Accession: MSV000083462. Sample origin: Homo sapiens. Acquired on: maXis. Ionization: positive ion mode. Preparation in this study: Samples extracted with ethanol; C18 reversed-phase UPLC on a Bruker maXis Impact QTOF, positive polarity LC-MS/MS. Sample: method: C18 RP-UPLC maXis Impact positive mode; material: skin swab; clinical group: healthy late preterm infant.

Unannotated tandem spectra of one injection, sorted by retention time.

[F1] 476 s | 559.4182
Product m/z | Intensity
559.4193 | 100
557.8549 | 3
557.3397 | 3
261.1501 | 2

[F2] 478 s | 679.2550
Product m/z | Intensity
677.4844 | 60
367.1438 | 3
366.1419 | 24
365.1376 | 100
338.1122 | 9
337.1071 | 42
133.0854 | 3

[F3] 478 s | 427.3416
Product m/z | Intensity
427.3384 | 100
382.3183 | 5
381.3155 | 12
273.2242 | 4

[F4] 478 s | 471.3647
Product m/z | Intensity
471.3677 | 100
469.3465 | 4
455.3495 | 5
454.3396 | 4
453.3380 | 12
438.3470 | 3
437.3439 | 11
412.3401 | 6
411.3257 | 10
369.3094 | 3
273.2573 | 4
135.1190 | 4
109.1016 | 4
105.0310 | 3

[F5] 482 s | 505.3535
Product m/z | Intensity
505.3524 | 100
503.3844 | 7
503.3401 | 3
502.3823 | 26
337.1715 | 3

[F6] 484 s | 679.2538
Product m/z | Intensity
677.4830 | 54
367.1428 | 3
366.1401 | 19
365.1381 | 100
338.1086 | 11
337.1057 | 60

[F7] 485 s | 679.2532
Product m/z | Intensity
677.4843 | 52
514.4110 | 2
367.1453 | 5
366.1424 | 24
365.1364 | 100
338.1097 | 10
337.1053 | 50

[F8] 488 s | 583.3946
Product m/z | Intensity
583.3952 | 100
581.4084 | 2
581.3503 | 2
580.8886 | 3
580.3762 | 2
558.0209 | 7
267.1547 | 2
189.1124 | 2
133.0849 | 2

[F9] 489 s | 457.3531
Product m/z | Intensity
457.3532 | 100
455.3551 | 18
439.3604 | 4
438.3534 | 2
437.3441 | 4
422.3500 | 2
421.3474 | 6
175.1494 | 2
149.0959 | 1
149.0598 | 3
135.1154 | 2

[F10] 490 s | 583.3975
Product m/z | Intensity
583.3954 | 100
581.3687 | 3
580.3809 | 6
558.0152 | 5
267.1604 | 3
133.0835 | 2
83.0832 | 2

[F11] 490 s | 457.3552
Product m/z | Intensity
457.3516 | 100
455.3526 | 11
439.3601 | 4
437.3360 | 5
422.3494 | 5
421.3541 | 10
215.1785 | 2
145.0982 | 2

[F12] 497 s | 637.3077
Product m/z | Intensity
637.3080 | 41
583.2511 | 6
582.2495 | 33
581.2452 | 100
526.1856 | 9
525.1827 | 34
469.1163 | 5
394.0908 | 7
393.0880 | 42
338.0288 | 4
337.0241 | 31
295.1087 | 2
239.0476 | 4
147.1169 | 9

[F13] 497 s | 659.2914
Product m/z | Intensity
659.2910 | 100
657.4602 | 13
583.2510 | 2
136.0636 | 2

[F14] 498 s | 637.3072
Product m/z | Intensity
637.3078 | 33
583.2505 | 5
582.2465 | 27
581.2442 | 100
526.1830 | 9
525.1819 | 31
469.1138 | 5
394.0964 | 6
393.0884 | 43
337.1073 | 4
337.0249 | 27
325.1945 | 3
239.0485 | 5
147.1174 | 9

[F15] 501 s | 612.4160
Product m/z | Intensity
612.4167 | 100
609.9064 | 2
609.8509 | 2
609.4096 | 5
609.3347 | 3
389.1697 | 2
337.1066 | 2
317.1755 | 3
315.0972 | 3
269.1372 | 3
259.0326 | 1
209.0574 | 2
179.0674 | 2
117.0928 | 2

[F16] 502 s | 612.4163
Product m/z | Intensity
612.4157 | 100
609.9004 | 2
609.4084 | 4
609.3104 | 2
561.2477 | 2
389.1713 | 1
337.1010 | 2
317.1702 | 2
315.0955 | 2
283.2679 | 1
269.1310 | 1
259.0354 | 2

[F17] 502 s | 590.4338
Product m/z | Intensity
590.4269 | 9
588.4176 | 55
587.4142 | 100
587.3227 | 6
411.3583 | 5
209.0591 | 7
180.9873 | 7
157.1205 | 6
117.0897 | 9
115.0707 | 7
108.0865 | 6
99.0798 | 6
87.0476 | 5

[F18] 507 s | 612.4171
Product m/z | Intensity
612.4135 | 100
610.3505 | 5
609.4067 | 9
609.3318 | 5
505.2823 | 5
461.2686 | 3
459.2748 | 7
451.2763 | 5
427.3579 | 3
317.1680 | 5
117.0939 | 4

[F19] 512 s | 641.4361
Product m/z | Intensity
641.4360 | 100
639.8897 | 3
638.4311 | 4
338.1070 | 3
337.1068 | 8
325.1997 | 9

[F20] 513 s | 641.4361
Product m/z | Intensity
641.4366 | 100
639.4458 | 2
639.3920 | 3
638.4318 | 1
337.1064 | 4
326.2026 | 1
325.2006 | 5
305.1605 | 2

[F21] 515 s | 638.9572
Product m/z | Intensity
637.4144 | 41
635.4826 | 34
505.3369 | 31
447.2987 | 56
337.1037 | 52
331.2084 | 28
325.2008 | 100
309.2743 | 29
186.1198 | 40
117.0899 | 24

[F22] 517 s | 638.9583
Product m/z | Intensity
637.4175 | 46
636.4349 | 42
447.3020 | 45
389.2531 | 35
338.1092 | 45
337.1072 | 54
337.0833 | 39
325.1985 | 100
313.2001 | 53

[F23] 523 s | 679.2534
Product m/z | Intensity
677.4528 | 4
677.3962 | 2
367.1462 | 3
366.1403 | 24
365.1359 | 100
365.0729 | 3
338.1082 | 9
337.1041 | 48

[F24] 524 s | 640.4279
Product m/z | Intensity
640.4293 | 100
638.4188 | 5
637.5102 | 5
637.3643 | 4
338.1093 | 5
337.0997 | 11
325.1976 | 16
305.1497 | 5

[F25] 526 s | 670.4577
Product m/z | Intensity
670.4575 | 100
668.5176 | 2
668.4001 | 2
667.5164 | 3
667.4020 | 3
505.3394 | 1
117.0928 | 1

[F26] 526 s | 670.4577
Product m/z | Intensity
670.4576 | 100
668.5019 | 1
668.3967 | 1
667.5112 | 3
667.4047 | 3
621.4150 | 1
505.3420 | 1
447.2975 | 1
365.1414 | 1
331.2088 | 1
325.1998 | 2
175.1332 | 2
117.0879 | 1

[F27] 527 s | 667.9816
Product m/z | Intensity
666.4796 | 49
666.4327 | 39
665.5023 | 87
665.4556 | 72
664.4786 | 74
621.4242 | 43
563.3691 | 46
447.2977 | 69
389.2537 | 100
365.1389 | 55
233.1692 | 43

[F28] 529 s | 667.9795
Product m/z | Intensity
666.4490 | 48
665.4969 | 100
665.4296 | 81
563.3841 | 56
505.3199 | 45
447.3072 | 78
389.2523 | 43
365.1205 | 58
337.1102 | 56
325.2005 | 79
215.1478 | 66
157.1225 | 44
117.0903 | 93

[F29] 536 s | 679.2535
Product m/z | Intensity
677.4384 | 3
677.3985 | 3
366.1398 | 23
365.1362 | 100
338.1072 | 11
337.1054 | 49
175.1310 | 2
117.0898 | 4
87.0456 | 2

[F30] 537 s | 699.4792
Product m/z | Intensity
699.4781 | 100
697.5050 | 2
696.9480 | 2
651.2410 | 1
401.2315 | 2
337.1035 | 5
186.1197 | 2
175.1321 | 2
117.0872 | 2

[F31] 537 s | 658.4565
Product m/z | Intensity
656.4396 | 44
655.9314 | 69
655.4305 | 100
563.3877 | 6
529.3766 | 5
505.3351 | 5
447.2934 | 5
387.2349 | 4
337.1021 | 7
305.1486 | 5
282.2826 | 8
115.0770 | 17

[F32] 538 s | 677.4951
Product m/z | Intensity
675.4888 | 2
367.1463 | 3
366.1395 | 19
365.1354 | 100
338.1083 | 8
337.1050 | 50
243.1009 | 2
233.1727 | 3
175.1328 | 3
157.1226 | 2
117.0917 | 4
115.0785 | 3
108.0840 | 3
87.0450 | 4

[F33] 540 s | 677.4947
Product m/z | Intensity
366.1389 | 19
365.1356 | 100
338.1099 | 8
337.1039 | 60
233.1723 | 3
175.1306 | 9
157.1223 | 6
137.1079 | 3
117.0904 | 9
115.0748 | 7
108.0860 | 11
87.0442 | 3

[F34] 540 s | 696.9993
Product m/z | Intensity
695.4947 | 32
693.4528 | 30
679.4645 | 55
621.4169 | 57
563.3768 | 43
505.3407 | 58
447.2948 | 75
389.2583 | 51
337.1040 | 100
313.1990 | 36
233.1746 | 26
186.1212 | 36
175.1339 | 35
99.0835 | 33

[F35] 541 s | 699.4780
Product m/z | Intensity
699.4774 | 100
697.9691 | 1
679.4652 | 1
564.3845 | 1
563.3749 | 1
505.3386 | 1
447.2910 | 2
389.2507 | 1
337.1051 | 1
313.2043 | 1
186.1250 | 1
175.1329 | 1
157.0976 | 1
117.0901 | 1

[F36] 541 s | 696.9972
Product m/z | Intensity
695.4766 | 32
694.4597 | 54
693.4407 | 59
679.4547 | 86
621.4203 | 39
563.3749 | 73
505.3423 | 59
447.2953 | 90
389.2525 | 66
372.2490 | 28
337.1035 | 100
233.1699 | 47
175.1323 | 45
117.0947 | 32

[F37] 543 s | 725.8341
Product m/z | Intensity
725.8320 | 68
723.6012 | 100
723.4709 | 5
723.4106 | 7
621.4236 | 6
621.3237 | 5
447.2910 | 6
389.2451 | 5
365.1300 | 6
175.1358 | 6

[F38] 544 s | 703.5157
Product m/z | Intensity
701.5108 | 9
700.9811 | 21
700.4810 | 47
699.9785 | 78
699.4736 | 8
666.6058 | 10
665.6010 | 33
402.3549 | 14
401.3528 | 46
386.3348 | 6
385.3292 | 25
384.3264 | 100
365.1369 | 17
355.2990 | 8

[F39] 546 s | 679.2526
Product m/z | Intensity
677.4326 | 4
663.6457 | 2
646.6340 | 7
645.6307 | 22
382.3897 | 4
381.3834 | 24
366.1425 | 19
365.1364 | 100
364.3574 | 5
338.1081 | 12
337.1051 | 46
117.0916 | 4
108.0861 | 5
99.0812 | 3

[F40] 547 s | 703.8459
Product m/z | Intensity
701.5172 | 29
700.9835 | 19
700.4798 | 39
699.9776 | 19
666.6044 | 19
665.5983 | 37
402.3561 | 15
401.3555 | 47
385.3262 | 24
384.3271 | 100
366.1402 | 10
365.1382 | 61
355.3014 | 5
117.0901 | 12

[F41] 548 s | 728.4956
Product m/z | Intensity
728.4983 | 100
726.8362 | 3
726.5045 | 14
726.4474 | 2
726.1669 | 28
725.9727 | 2
725.8326 | 33
725.4985 | 36
724.9736 | 4
516.8560 | 2
365.1406 | 1
313.1979 | 2
175.1344 | 1
117.0920 | 2

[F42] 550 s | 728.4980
Product m/z | Intensity
728.4990 | 100
726.8304 | 2
726.4979 | 4
726.1633 | 12
725.8309 | 21
725.4962 | 18
621.4243 | 2
563.3804 | 2
505.3321 | 1
447.2940 | 2
389.2585 | 2
331.2112 | 1
255.1549 | 1
117.0899 | 2

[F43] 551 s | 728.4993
Product m/z | Intensity
728.4990 | 100
726.8367 | 2
726.5046 | 5
726.1655 | 9
725.8317 | 14
725.4957 | 10
679.4644 | 1
563.3746 | 2
505.3310 | 1
447.2968 | 2
389.2498 | 2
175.1323 | 1
157.1156 | 1
117.0919 | 1

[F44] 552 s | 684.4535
Product m/z | Intensity
684.4561 | 100
661.4549 | 8
646.6346 | 10
645.6299 | 28
621.4152 | 5
382.3881 | 11
381.3846 | 25
367.1397 | 9
366.1402 | 16
365.1357 | 8
364.3630 | 5
339.1119 | 8
338.1107 | 7
337.1060 | 10

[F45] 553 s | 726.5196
Product m/z | Intensity
724.9679 | 39
724.4729 | 59
723.3962 | 72
679.4584 | 80
621.4279 | 71
563.3741 | 71
505.3298 | 55
447.2893 | 100
438.2901 | 44
389.2430 | 89
337.1075 | 67
186.1237 | 55
175.1310 | 60
117.0923 | 69

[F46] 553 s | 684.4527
Product m/z | Intensity
684.4562 | 100
646.6407 | 6
645.6320 | 14
645.5885 | 7
382.3924 | 6
381.3847 | 13
367.1416 | 11
366.1399 | 12
365.1315 | 11
364.3592 | 7
338.1089 | 11
337.0986 | 8

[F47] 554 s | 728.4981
Product m/z | Intensity
728.4976 | 100
726.8259 | 2
726.5001 | 4
726.1651 | 11
725.8340 | 11
725.4969 | 11
679.4659 | 1
563.3793 | 2
505.3339 | 2
447.2949 | 2
389.2500 | 1
337.1015 | 4
331.2084 | 1
117.0900 | 2

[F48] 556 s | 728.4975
Product m/z | Intensity
728.4963 | 100
726.8286 | 3
726.5026 | 6
726.1694 | 17
725.8314 | 21
725.4963 | 15
725.4254 | 1
679.4592 | 1
621.4171 | 2
570.4781 | 1
505.3345 | 1
447.2972 | 2
337.1070 | 4
175.1315 | 1

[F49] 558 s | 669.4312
Product m/z | Intensity
669.4303 | 100
667.4070 | 16
646.9231 | 9
646.4481 | 5
365.1371 | 6
325.1955 | 5

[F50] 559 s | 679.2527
Product m/z | Intensity
677.4661 | 6
677.4104 | 3
381.3836 | 2
367.1439 | 3
366.1405 | 25
365.1378 | 100
338.1111 | 10
337.1046 | 54
101.0609 | 2

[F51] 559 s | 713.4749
Product m/z | Intensity
713.4765 | 100
711.4313 | 14
621.4205 | 8
563.3770 | 9
505.3369 | 11
447.2932 | 15
389.2552 | 12
337.1051 | 10
233.1746 | 10
175.1326 | 19
157.1210 | 11
137.1072 | 10
117.0920 | 12
115.0735 | 13

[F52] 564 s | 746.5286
Product m/z | Intensity
744.8438 | 26
737.5049 | 38
679.4605 | 51
621.4202 | 76
563.3788 | 75
505.3344 | 95
448.2985 | 25
447.2949 | 100
389.2513 | 75
331.2104 | 30
175.1328 | 69
157.1219 | 27
117.0912 | 72
115.0761 | 30

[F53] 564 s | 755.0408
Product m/z | Intensity
679.4573 | 43
621.4216 | 51
563.3768 | 67
506.3398 | 23
505.3354 | 100
447.2938 | 71
389.2535 | 58
331.2190 | 26
215.1415 | 28
186.1235 | 32
175.1294 | 38
157.1018 | 42
117.0923 | 38
115.0768 | 36

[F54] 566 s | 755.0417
Product m/z | Intensity
751.5199 | 40
737.4947 | 49
679.4601 | 43
621.4142 | 78
563.3721 | 71
505.3348 | 85
448.2989 | 48
447.2946 | 100
389.2507 | 87
337.1038 | 54
176.1364 | 41
175.1336 | 74
117.0921 | 93
115.0747 | 57

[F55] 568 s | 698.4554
Product m/z | Intensity
698.4509 | 100
675.9399 | 4
675.4442 | 13
401.3510 | 4
337.1078 | 6
117.0907 | 4

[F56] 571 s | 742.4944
Product m/z | Intensity
742.4976 | 100
719.4851 | 6
679.4688 | 7
621.4273 | 6
563.3680 | 8
505.3340 | 8
447.2867 | 9
445.2814 | 11
389.2467 | 8
387.2340 | 9
175.1337 | 8
157.1023 | 8
117.0891 | 9
115.0763 | 14

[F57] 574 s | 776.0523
Product m/z | Intensity
737.4994 | 41
679.4602 | 50
621.4208 | 60
563.3764 | 69
505.3360 | 96
447.2937 | 86
389.2527 | 100
331.2060 | 42
313.1988 | 36
233.1727 | 36
175.1330 | 62
157.1214 | 39
117.0910 | 92
99.0797 | 36

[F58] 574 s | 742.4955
Product m/z | Intensity
742.4966 | 100
737.4952 | 6
621.4229 | 7
365.1347 | 6
337.1021 | 7
117.0917 | 6
115.0758 | 6
99.0820 | 5

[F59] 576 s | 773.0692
Product m/z | Intensity
737.5028 | 47
679.4629 | 55
621.4207 | 75
563.3799 | 77
505.3338 | 84
448.2954 | 29
447.2935 | 100
389.2522 | 67
331.2071 | 25
233.1753 | 39
175.1313 | 54
157.1032 | 29
117.0904 | 78
115.0755 | 29

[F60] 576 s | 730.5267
Product m/z | Intensity
728.9858 | 29
728.4787 | 72
727.9758 | 100
727.4734 | 98
704.9691 | 8
704.4763 | 10
505.3310 | 8
200.1228 | 7
175.1329 | 18
157.1239 | 8
117.0907 | 8
108.0861 | 12
99.0814 | 6
87.0428 | 7

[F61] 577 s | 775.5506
Product m/z | Intensity
737.5035 | 42
679.4619 | 48
621.4198 | 59
563.3787 | 75
505.3349 | 74
447.2940 | 100
389.2511 | 76
331.2101 | 32
233.1738 | 31
186.1236 | 43
175.1328 | 57
157.1041 | 28
117.0912 | 71
115.0760 | 28

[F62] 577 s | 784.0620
Product m/z | Intensity
737.5003 | 33
726.1555 | 28
725.8276 | 42
725.4961 | 62
679.4626 | 66
621.4227 | 52
563.3851 | 61
505.3344 | 100
447.2936 | 92
389.2569 | 49
215.1448 | 29
175.1320 | 59
157.0975 | 26
117.0897 | 25

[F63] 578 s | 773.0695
Product m/z | Intensity
737.5029 | 45
679.4579 | 53
621.4225 | 60
563.3773 | 59
505.3363 | 80
447.2935 | 100
389.2525 | 72
233.1738 | 42
186.1236 | 33
175.1325 | 48
157.1224 | 30
157.1036 | 31
117.0921 | 69
115.0762 | 36

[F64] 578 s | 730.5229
Product m/z | Intensity
728.9812 | 14
728.4767 | 40
727.9752 | 93
727.4739 | 100
704.4739 | 7
621.4246 | 8
505.3349 | 10
233.1756 | 10
175.1266 | 6
166.1250 | 6
157.1238 | 10
117.0908 | 16
115.0768 | 6
108.0859 | 11

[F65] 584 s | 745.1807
Product m/z | Intensity
745.1812 | 100
505.3211 | 5
496.3301 | 5
467.3079 | 5
447.2892 | 7
190.9005 | 5
175.1288 | 8
87.0474 | 9

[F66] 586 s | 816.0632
Product m/z | Intensity
816.0636 | 100
814.5515 | 7
795.5477 | 1
679.4684 | 2
621.4171 | 1
563.3809 | 2
505.3376 | 1
447.2978 | 2
389.2542 | 1
337.1058 | 1
337.0883 | 1
175.1322 | 1
157.1041 | 1
117.0915 | 1

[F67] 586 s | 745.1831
Product m/z | Intensity
745.1802 | 100
591.3823 | 4
563.3786 | 6
533.3387 | 5
525.3575 | 7
438.2935 | 6
409.2710 | 6
337.1032 | 6
157.1217 | 5
117.0934 | 6
87.0440 | 4

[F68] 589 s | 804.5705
Product m/z | Intensity
737.5049 | 37
679.4597 | 61
622.4218 | 33
621.4213 | 61
563.3770 | 71
505.3360 | 76
447.2939 | 100
389.2490 | 65
233.1740 | 39
186.1239 | 46
175.1325 | 50
157.1220 | 34
117.0917 | 66
115.0750 | 42

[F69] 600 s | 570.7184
Product m/z | Intensity
570.7183 | 100
490.0061 | 3
261.1328 | 4
232.1157 | 3
175.0685 | 4
174.0710 | 5
155.0788 | 3

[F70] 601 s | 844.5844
Product m/z | Intensity
844.5822 | 100
795.5443 | 1
737.5056 | 1
679.4686 | 2
622.4209 | 1
621.4187 | 2
563.3783 | 2
505.3351 | 1
447.2964 | 2
389.2544 | 1
337.1015 | 2
233.1744 | 1
175.1333 | 2
117.0915 | 1

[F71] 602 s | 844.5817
Product m/z | Intensity
844.5814 | 100
737.5135 | 2
679.4612 | 1
621.4165 | 2
563.3672 | 1
505.3355 | 2
447.2959 | 2
389.2488 | 1
337.1011 | 1
331.2115 | 1
215.1450 | 1
186.1193 | 2
175.1331 | 2
117.0913 | 2

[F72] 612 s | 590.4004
Product m/z | Intensity
590.3990 | 100
587.0496 | 2
559.0126 | 2
447.2876 | 2
365.1329 | 2
331.2097 | 2
249.0614 | 2
233.1122 | 2
232.1073 | 2
203.0960 | 3
174.0718 | 3
117.0884 | 2

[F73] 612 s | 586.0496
Product m/z | Intensity
586.0483 | 38
563.3735 | 16
558.0155 | 100
496.3317 | 15
467.8087 | 23
467.3099 | 19
447.2915 | 38
438.2900 | 29
409.7696 | 24
409.2658 | 29
389.2494 | 33
380.2443 | 31
186.1254 | 16
117.0917 | 15

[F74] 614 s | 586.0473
Product m/z | Intensity
586.0476 | 41
559.0231 | 32
558.0176 | 100
505.3391 | 22
467.3068 | 34
447.2905 | 48
438.7864 | 37
438.2867 | 44
389.2501 | 41
380.7467 | 25
380.2449 | 28
331.2090 | 25
313.1999 | 25
232.1150 | 26

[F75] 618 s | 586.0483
Product m/z | Intensity
586.0501 | 34
559.0251 | 13
558.0184 | 100
467.8022 | 12
467.3113 | 13
447.2928 | 14
438.2890 | 12
409.2690 | 12
389.2524 | 18
380.7419 | 11
380.2451 | 11
351.2310 | 11
331.2081 | 11
117.0923 | 11

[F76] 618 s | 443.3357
Product m/z | Intensity
443.3345 | 100
441.3207 | 6

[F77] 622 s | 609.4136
Product m/z | Intensity
609.4133 | 100
563.3692 | 3
558.0292 | 3
539.2736 | 2
448.2926 | 2
365.1362 | 2
203.0901 | 4
179.1519 | 2

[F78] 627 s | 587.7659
Product m/z | Intensity
586.0469 | 27
559.0200 | 13
558.0179 | 100
475.9885 | 12
455.9953 | 6
233.1737 | 18
175.1328 | 34
157.1212 | 13
118.0919 | 6
117.0915 | 35
115.0760 | 20
108.0856 | 12
99.0806 | 14
87.0438 | 15

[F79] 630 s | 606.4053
Product m/z | Intensity
505.3365 | 47
497.3318 | 37
467.3098 | 58
447.2895 | 100
438.2957 | 50
390.2476 | 35
389.2462 | 89
331.2090 | 43
232.1124 | 81
203.0909 | 59
174.0726 | 87

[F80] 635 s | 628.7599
Product m/z | Intensity
628.7610 | 100
621.4182 | 3
525.8579 | 2
505.3366 | 3
467.8098 | 2
467.3157 | 3
447.2913 | 3
438.2870 | 2
389.2492 | 5
380.7470 | 2
380.2454 | 2
351.2278 | 2
233.1128 | 2
155.0794 | 2

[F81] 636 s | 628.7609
Product m/z | Intensity
628.7615 | 100
505.3317 | 2
496.3340 | 1
467.3064 | 2
447.2936 | 3
438.2884 | 2
389.2541 | 2
351.2299 | 2
331.2063 | 2
232.1122 | 2
203.0951 | 3
174.0731 | 2
155.0806 | 2
115.0759 | 2

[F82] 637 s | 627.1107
Product m/z | Intensity
625.0356 | 9
624.0349 | 100
623.0320 | 7
560.0245 | 4
542.0124 | 7
541.0105 | 2
505.3327 | 4
479.9956 | 3
477.9963 | 3
457.9961 | 3
447.2890 | 3
409.2722 | 2
389.2496 | 3
203.0935 | 3

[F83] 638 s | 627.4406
Product m/z | Intensity
625.0361 | 13
624.0363 | 100
623.0333 | 7
563.3741 | 4
560.0255 | 4
542.0090 | 11
505.3358 | 4
478.0006 | 4
447.2946 | 5
438.2873 | 6
389.2505 | 5
232.1150 | 4
203.0946 | 4
117.0919 | 5

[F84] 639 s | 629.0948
Product m/z | Intensity
629.0956 | 100
621.4153 | 3
563.3737 | 2
505.3358 | 3
467.3173 | 1
447.2972 | 5
438.2889 | 1
409.2628 | 2
389.2495 | 2
204.0858 | 2
203.0965 | 1
175.1329 | 2
174.0715 | 3
117.0910 | 2

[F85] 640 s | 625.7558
Product m/z | Intensity
624.0349 | 16
623.0328 | 100
622.0298 | 91
559.0209 | 3
558.0160 | 5
541.0103 | 7
540.0070 | 14
478.9932 | 3
477.9893 | 6
475.9940 | 4
455.9887 | 3
413.9770 | 3
393.9703 | 5
331.9527 | 2

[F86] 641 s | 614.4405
Product m/z | Intensity
505.3353 | 46
447.2900 | 40
389.2520 | 34
371.2397 | 22
233.1751 | 33
175.1320 | 54
166.1275 | 36
157.1228 | 44
137.1071 | 41
117.0911 | 50
115.0750 | 42
108.0862 | 100
99.0799 | 32
87.0443 | 29

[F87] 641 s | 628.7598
Product m/z | Intensity
628.7595 | 100
563.3786 | 3
505.3304 | 2
467.3049 | 2
447.2979 | 2
438.7869 | 2
438.2890 | 2
409.2675 | 2
389.2502 | 4
380.2452 | 2
249.0621 | 2
203.0912 | 3
175.1308 | 1
117.0890 | 1

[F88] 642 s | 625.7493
Product m/z | Intensity
624.0346 | 17
623.0327 | 100
622.0290 | 98
558.0165 | 5
541.0092 | 8
540.0058 | 15
478.9901 | 3
477.9896 | 6
475.9944 | 4
455.9872 | 3
415.9748 | 3
413.9767 | 3
393.9709 | 4
331.9514 | 3

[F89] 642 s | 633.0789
Product m/z | Intensity
630.7668 | 9
630.4362 | 20
630.0986 | 38
629.7614 | 100
629.4287 | 81
629.0936 | 19
621.4182 | 8
563.3803 | 7
539.2760 | 8
447.2824 | 6
288.8785 | 9
286.8834 | 9
268.8735 | 9
249.0602 | 6

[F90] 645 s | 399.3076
Product m/z | Intensity
399.3085 | 100
396.4247 | 7
133.9739 | 14
116.9712 | 6
115.9618 | 7

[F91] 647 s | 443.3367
Product m/z | Intensity
443.3338 | 100
389.1676 | 7
117.9611 | 5
105.0309 | 6
